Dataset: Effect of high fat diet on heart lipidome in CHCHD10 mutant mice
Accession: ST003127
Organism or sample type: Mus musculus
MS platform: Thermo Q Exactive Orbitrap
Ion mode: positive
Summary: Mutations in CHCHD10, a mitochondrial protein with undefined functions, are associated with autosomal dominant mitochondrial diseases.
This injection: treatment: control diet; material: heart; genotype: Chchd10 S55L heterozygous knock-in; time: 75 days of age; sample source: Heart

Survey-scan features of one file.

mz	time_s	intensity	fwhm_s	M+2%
643.2715	322	3.5e5	7	-
318.2994	322	3.0e5	11	-
622.2635	322	2.9e5	6	-
1077.6250	322	2.4e5	5	-
592.3367	324	5.7e5	7	-
366.2993	324	2.6e5	14	-
608.3092	324	2.6e5	5	-
399.2496	325	4.7e5	7	-
610.3487	326	5.8e5	7	-
354.3355	326	3.2e5	7	-
366.3358	326	3.1e5	7	-
279.1583	326	2.7e5	9	-
554.2864	327	2.6e6	7	-
524.2734	327	1.7e6	7	-
572.3332	327	1.3e6	7	-
452.2759	327	8.6e5	8	-
361.2726	327	7.7e5	7	-
394.3282	327	4.5e5	6	-
372.3462	327	4.2e5	8	-
546.2556	327	4.2e5	8	-
576.2685	327	3.9e5	7	-
540.2467	327	2.5e5	6	-
536.4149	328	3.4e5	6	-
465.4044	330	4.1e5	9	-
468.3674	331	1.3e6	12	-
339.2885	331	3.7e5	8	-
338.2292	331	3.0e5	6	-
326.3771	331	2.5e5	8	-
555.2907	332	1.1e6	12	-
655.3149	332	3.8e5	7	-
322.2711	332	2.5e5	7	-
335.2936	332	2.5e5	26	-
281.2943	332	2.4e5	6	-
337.2727	333	9.8e5	8	-
573.3020	333	6.0e5	7	-
502.3270	333	3.8e5	7	-
558.2944	334	4.4e6	7	7
500.2735	334	1.5e6	7	-
627.2978	334	5.5e5	8	-
548.3332	334	4.2e5	6	-
1039.6696	334	4.0e5	5	-
469.3712	334	3.6e5	12	-
522.2565	334	3.6e5	7	-
595.2843	334	3.5e5	8	-
408.2866	334	3.2e5	19	-
528.3077	335	7.9e5	7	-
352.3200	335	7.2e5	20	-
370.3307	335	7.2e5	29	-
392.3125	335	7.1e5	25	-
586.3487	335	6.2e5	6	-
313.2728	335	3.1e5	9	-
498.2819	335	2.9e5	7	-
598.3483	335	2.8e5	8	-
415.3886	335	2.8e5	19	-
295.2261	337	4.9e5	14	-
508.3387	337	4.7e5	7	-
277.2155	337	4.1e5	13	-
317.2080	337	2.7e5	14	-
482.3233	338	1.3e6	7	5
450.3567	338	1.2e6	8	4
786.5986	338	9.3e5	8	-
530.2863	338	8.8e5	6	-
398.3256	339	1.8e6	10	-
569.3016	339	3.5e5	10	-
678.4770	339	2.5e5	8	-
284.3305	340	2.0e6	8	-
581.3073	341	8.2e5	8	-
394.3284	341	7.4e5	7	-
372.3463	341	7.0e5	7	-
599.3178	341	5.9e5	8	-
354.3358	341	5.0e5	7	-
584.3101	341	4.5e5	8	-
621.3002	341	3.8e5	8	-
634.4510	341	2.4e5	11	-
279.2788	341	2.4e5	7	-
592.3362	343	9.1e5	8	8
608.3099	343	3.3e5	7	-
562.3491	344	2.3e6	7	7
298.3461	344	1.2e6	7	-
339.2886	345	2.5e6	8	2
596.3699	345	1.1e6	7	7
533.2841	345	8.7e5	7	4
511.3025	345	6.2e5	8	-
555.2661	345	3.1e5	8	-
493.2915	345	2.5e5	8	-
645.3320	346	8.0e5	10	7
556.3025	346	2.9e5	7	-
467.2762	347	6.3e5	7	-
507.2690	347	5.1e5	7	-
667.3144	347	2.7e5	7	-
424.3411	349	4.1e6	8	4
485.2866	349	6.7e5	7	-
508.3391	349	6.0e5	10	11
313.2730	349	5.6e5	7	-
515.3831	349	5.0e5	7	-
449.2652	349	3.1e5	7	-
756.5455	349	2.6e5	8	-
595.3168	349	2.5e5	11	-
302.3047	350	3.2e6	7	2
284.2942	350	7.2e5	8	-
712.5195	352	3.8e5	7	-
598.3495	352	3.4e5	7	-
528.3077	353	3.2e6	8	6
550.2895	353	7.1e5	8	-
504.3076	353	6.7e5	7	-
572.2719	353	2.6e5	7	-
668.4931	356	4.8e5	7	11
342.3359	356	4.7e5	8	-
476.3728	356	2.4e5	7	-
518.3208	357	2.4e6	8	-
270.3148	357	1.1e6	10	-
534.2947	357	6.2e5	7	-
350.3045	357	3.1e5	21	-
512.4150	357	2.4e5	37	-
450.3568	358	7.9e5	14	-
319.2237	358	5.4e5	10	-
297.2417	358	4.9e5	11	-
256.2992	359	8.5e5	10	-
368.3151	359	6.9e5	11	-
621.3319	359	6.1e5	11	-
390.2967	359	4.3e5	11	-
279.2312	359	2.9e5	11	-
572.3699	361	3.9e6	10	6
624.4664	361	4.0e5	8	-
594.3519	361	3.3e5	8	66
610.3699	362	3.9e5	8	-
368.3514	363	1.1e6	8	-
556.3022	363	4.5e5	7	-
360.3616	363	3.7e5	7	-
580.4406	364	3.6e5	7	-
658.5090	364	2.6e5	34	-
551.3800	365	1.4e6	7	-
629.3138	365	9.0e5	6	-
612.3236	365	6.9e5	5	-
688.5191	365	3.7e5	6	-
1065.6815	367	7.5e5	6	-
1043.7005	368	1.8e6	6	-
580.3598	368	9.1e5	16	-
504.3428	368	6.7e5	7	-
462.2969	368	4.8e5	9	-
399.3572	368	4.3e5	9	-
644.4932	368	4.3e5	12	-
1039.6670	369	4.5e6	6	16
524.3352	369	3.8e5	6	-
478.3281	370	2.3e6	7	-
1029.6254	370	1.8e6	6	-
765.9853	370	1.5e6	5	-
580.2915	370	9.3e5	8	-
454.2915	370	7.7e5	7	-
1098.6287	370	6.3e5	6	-
1055.6412	370	5.8e5	7	-
619.2718	370	5.4e5	7	-
627.4075	370	2.6e5	7	-
586.3075	371	1.8e6	7	-
603.2981	371	1.2e6	9	-
515.3119	371	9.7e5	6	-
452.3723	372	2.1e6	8	-
651.4439	372	7.0e5	7	-
659.2479	372	5.3e5	7	-
600.4664	372	5.1e5	14	-
596.2618	372	4.4e5	7	-
459.2479	372	4.2e5	7	-
470.3828	374	3.3e6	12	-
594.3743	374	1.2e6	13	-
530.3230	374	7.3e5	7	-
638.2777	374	5.4e5	8	-
554.3908	375	5.4e5	10	-
674.4375	375	4.8e5	15	-
1046.7108	376	3.9e6	7	19
1023.7220	376	6.6e5	5	-
570.4560	376	4.2e5	79	-
619.3668	377	1.0e6	7	-
636.3572	377	9.2e5	8	-
550.3498	377	7.7e5	5	-
684.5037	377	5.7e5	6	-
504.3421	377	4.9e5	7	-
614.4822	377	4.1e5	40	-
1079.7702	378	3.7e6	7	23
488.3545	378	1.7e6	8	-
346.3322	378	1.1e6	7	-
1056.7828	378	1.0e6	6	-
1078.7627	378	7.2e5	3	-
1095.7454	378	6.2e5	6	-
486.3447	378	6.1e5	6	-
1037.7235	378	5.6e5	7	-
613.3506	378	5.4e5	8	-
612.3221	378	3.9e5	12	-
601.3324	378	3.9e5	9	-
652.3301	378	3.4e5	5	-
560.3097	379	4.6e6	8	8
1072.7264	379	2.4e6	7	26
511.3874	379	1.5e6	7	-
1043.7006	379	1.3e6	6	25
527.3852	379	1.2e6	7	-
556.4403	379	5.6e5	7	-
420.3312	379	4.9e5	72	-
571.3567	379	3.6e5	10	-
566.3470	381	8.0e5	9	-
1065.6829	381	5.8e5	5	-
526.4304	381	4.9e5	61	-
